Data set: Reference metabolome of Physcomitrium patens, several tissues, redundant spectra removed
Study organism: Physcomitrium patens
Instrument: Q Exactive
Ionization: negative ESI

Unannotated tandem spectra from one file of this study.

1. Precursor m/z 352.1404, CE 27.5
58.0284 43
59.0124 59
84.0440 67
100.0754 81
102.0547 938
128.0341 999
135.1167 30
146.0448 470
161.0965 35
179.1069 256
264.1608 86
290.1400 98
308.1506 332
352.1405 213

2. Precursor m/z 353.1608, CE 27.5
59.0124 44
133.0645 30
149.0961 999
150.0996 22

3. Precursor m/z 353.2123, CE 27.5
163.1118 998
164.1151 31
177.0911 767
178.0944 26
353.2123 999

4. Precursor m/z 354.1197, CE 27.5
108.0441 999
150.0549 644

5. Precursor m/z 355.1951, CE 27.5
79.9557 11
119.0491 18
170.0032 12
183.0113 499
184.0186 37
216.0095 12
239.0748 10
355.1951 999

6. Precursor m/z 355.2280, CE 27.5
122.0344 94
135.0439 238
147.0786 36
149.0578 23
149.0959 84
161.0961 102
163.0738 34
163.1118 575
164.0834 197
165.0911 42
177.0912 781
178.0990 219
179.1068 935
179.1295 24
180.1084 23
191.1071 126
193.0863 38
280.1461 38
298.1574 490
299.1612 28
307.1708 24
337.2174 587
338.2216 40
340.2044 999
341.2082 71
355.2283 834

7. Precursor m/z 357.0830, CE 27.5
79.9558 24
96.9587 894
108.0202 46
109.0281 815
128.0340 29
130.0863 22
150.0676 31
153.0182 999
154.0213 22
183.9921 39
297.0768 34
339.0866 22

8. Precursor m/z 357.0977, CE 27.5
79.9559 24
96.9587 999
109.0282 38
128.0340 34
130.0860 22
153.0183 44
183.9918 20
297.0772 22
357.0984 62

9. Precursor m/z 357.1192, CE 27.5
123.0439 816
151.0389 28
153.0546 999
154.0579 26

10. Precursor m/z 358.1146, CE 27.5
59.0124 53
71.0124 21
108.0805 999
132.0807 20
148.0756 28
152.0706 685
166.0864 169
194.0816 92
196.0609 549
238.0719 102
298.0937 42
358.1151 60

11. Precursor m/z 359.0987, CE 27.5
59.0124 190
95.0123 30
123.0075 456
137.0596 92
138.0311 599
153.0546 199
166.9976 115
182.0212 397
197.0449 999
198.0479 21
359.0978 25

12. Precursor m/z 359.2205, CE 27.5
59.0124 240
277.2173 999
278.2205 48
359.2202 167

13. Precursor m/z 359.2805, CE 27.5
59.0124 40
72.9917 306
75.0073 507
174.9919 11
194.9268 16
194.9550 16
217.0027 50
254.3094 16
359.2806 999

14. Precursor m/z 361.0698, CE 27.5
59.0124 63
71.0127 44
72.9918 31
75.0075 43
116.0704 48
119.0489 804
128.0343 85
135.0287 233
163.0391 999

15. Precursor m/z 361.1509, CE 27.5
59.0124 999
71.0124 361
73.0281 257
75.0073 79
83.0124 68
83.0488 23
85.0281 122
87.0076 30
89.0230 208
95.0124 30
99.0075 21
101.0231 341
113.0231 146
119.0336 70
139.0752 176
143.0342 21
157.0860 237
161.0446 39
275.1502 75
301.1293 280
319.1400 768
320.1440 26
361.1506 659

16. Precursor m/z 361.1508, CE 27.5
59.0124 999
69.0331 22
71.0124 420
73.0280 963
83.0124 206
85.0282 39
89.0229 96
101.0230 630
113.0231 100
119.0333 29
125.0226 28
131.0337 45
139.0752 515
143.0335 43
149.0445 50
155.0329 21
161.0444 108
319.1372 26
361.1506 112

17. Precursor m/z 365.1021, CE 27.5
59.0124 86
71.0124 39
72.9738 36
73.0281 21
84.0441 25
86.0233 391
87.0259 240
89.0228 25
90.9845 534
101.0232 34
105.0366 60
115.0025 21
122.0361 120
127.0865 45
128.0341 999
131.0159 87
149.0266 416
153.0658 43
161.0445 20
171.0765 99
197.0558 45
215.0669 295
236.0600 26
329.0872 37
365.1039 84

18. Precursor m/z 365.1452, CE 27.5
59.0124 928
71.0124 326
73.0280 999
83.0124 228
85.0280 36
89.0230 96
99.0074 21
101.0230 699
113.0231 97
125.0232 33
131.0336 41
143.0338 38
149.0440 31
161.0445 135
163.0390 25
365.1453 821

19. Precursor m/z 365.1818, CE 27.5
59.0124 999
71.0124 110
73.0281 59
83.0124 31
85.0281 61
89.0228 69
101.0230 128
113.0230 75
161.0444 49
161.1170 69
167.0342 31
305.1610 51
323.1710 92
365.1821 25

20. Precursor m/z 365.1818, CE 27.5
59.0124 999

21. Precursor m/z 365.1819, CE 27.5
59.0124 999
71.0124 57
73.0280 20
85.0280 27
101.0230 47
113.0232 27
161.0445 50
291.1716 68
305.1606 74

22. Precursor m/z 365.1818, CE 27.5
59.0124 999

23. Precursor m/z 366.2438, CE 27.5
59.0122 18
104.0490 11
106.0646 9
120.0440 13
132.0443 25
146.0600 33
148.0757 433
149.0786 9
366.2438 999

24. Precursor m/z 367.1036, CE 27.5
59.0124 27
119.0489 999
120.0522 21
163.0390 685
307.0825 53

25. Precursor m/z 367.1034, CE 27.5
119.0489 999
120.0522 23
163.0390 652

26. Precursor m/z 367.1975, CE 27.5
59.0124 999
71.0123 37
85.0281 24
101.0229 55
113.0232 28
119.0484 36
161.0447 36
163.0387 32
307.1759 102

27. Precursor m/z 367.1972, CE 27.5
59.0124 999
71.0124 37
73.0280 22
85.0280 22
101.0230 49
102.0545 28
119.0488 81
128.0342 33
146.0449 33
161.0446 40
163.0390 61
307.1762 103

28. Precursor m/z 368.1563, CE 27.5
59.0125 39
61.9869 999
119.0489 43
120.0525 23
135.0284 23
163.0392 29
164.0422 23

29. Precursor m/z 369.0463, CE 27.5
59.0124 23
75.0073 230
88.9866 112
89.0230 45
117.0180 27
133.0283 21
135.0287 999
135.0437 205
161.0233 56
179.0341 132
207.0139 40
297.0620 35

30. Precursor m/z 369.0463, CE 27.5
59.0124 20
75.0073 217
88.9866 116
89.0229 47
117.0181 25
133.0285 21
135.0287 999
135.0437 200
161.0234 55
179.0341 122
207.0140 44
297.0615 29

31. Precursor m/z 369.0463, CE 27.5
59.0125 24
75.0073 231
88.9866 115
89.0229 51
117.0180 32
133.0285 24
135.0287 999
135.0437 203
161.0234 62
179.0342 135
207.0140 45
297.0619 31

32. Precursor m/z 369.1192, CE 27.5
59.0124 253
93.0331 82
121.0646 87
135.0287 20
165.0547 999
166.0581 33

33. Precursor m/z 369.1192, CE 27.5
59.0124 253
93.0331 82
121.0646 87
135.0287 20
165.0547 999
166.0581 33

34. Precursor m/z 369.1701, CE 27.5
59.0124 84
61.9869 25
71.0124 38
78.9576 37
79.9558 27
89.0229 47
96.9587 999
101.0230 33
119.0335 22
135.0287 28

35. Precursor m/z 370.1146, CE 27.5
59.0123 69
61.9869 50
71.0124 166
73.0279 80
83.0124 26
85.0280 121
93.0331 26
96.9587 40
99.0075 24
101.0229 84
106.0410 118
107.0489 899
108.0207 21
108.0523 26
113.0231 64
119.0487 23
136.0756 559
164.0708 999
165.0739 29
208.0610 936
209.0642 37
350.3102 21
370.1146 994

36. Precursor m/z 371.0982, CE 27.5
59.0124 28
108.0203 652
123.0438 301
152.0104 499
167.0340 999
371.0988 23

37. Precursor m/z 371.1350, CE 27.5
59.0124 999

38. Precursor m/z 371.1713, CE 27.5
58.0045 29
59.0124 999
71.0124 509
83.0122 26
85.0281 96
87.0073 31
89.0230 701
95.0124 36
101.0230 274
113.0231 188
119.0337 292
131.0341 28
143.0340 24
147.1167 100
179.0552 53
191.1069 132
371.1714 155

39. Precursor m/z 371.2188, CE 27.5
59.0124 74
71.0123 21
81.0331 121
83.0124 36
83.0488 194
100.0754 51
123.0439 417
123.0797 20
125.0233 59
167.0340 999
168.0373 26
181.0496 37
191.0343 188
199.1811 39
209.0451 86
221.0453 26
225.1603 39
243.1714 114
353.2095 44
371.2191 423

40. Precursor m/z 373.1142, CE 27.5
59.0124 71
72.9918 28
109.9995 98
111.0079 25
125.0231 116
136.0152 62
137.9946 104
139.0026 258
151.0398 47
153.0182 999
154.0262 377
167.0345 42
168.0418 448
169.0132 57
169.0496 658
373.1145 28
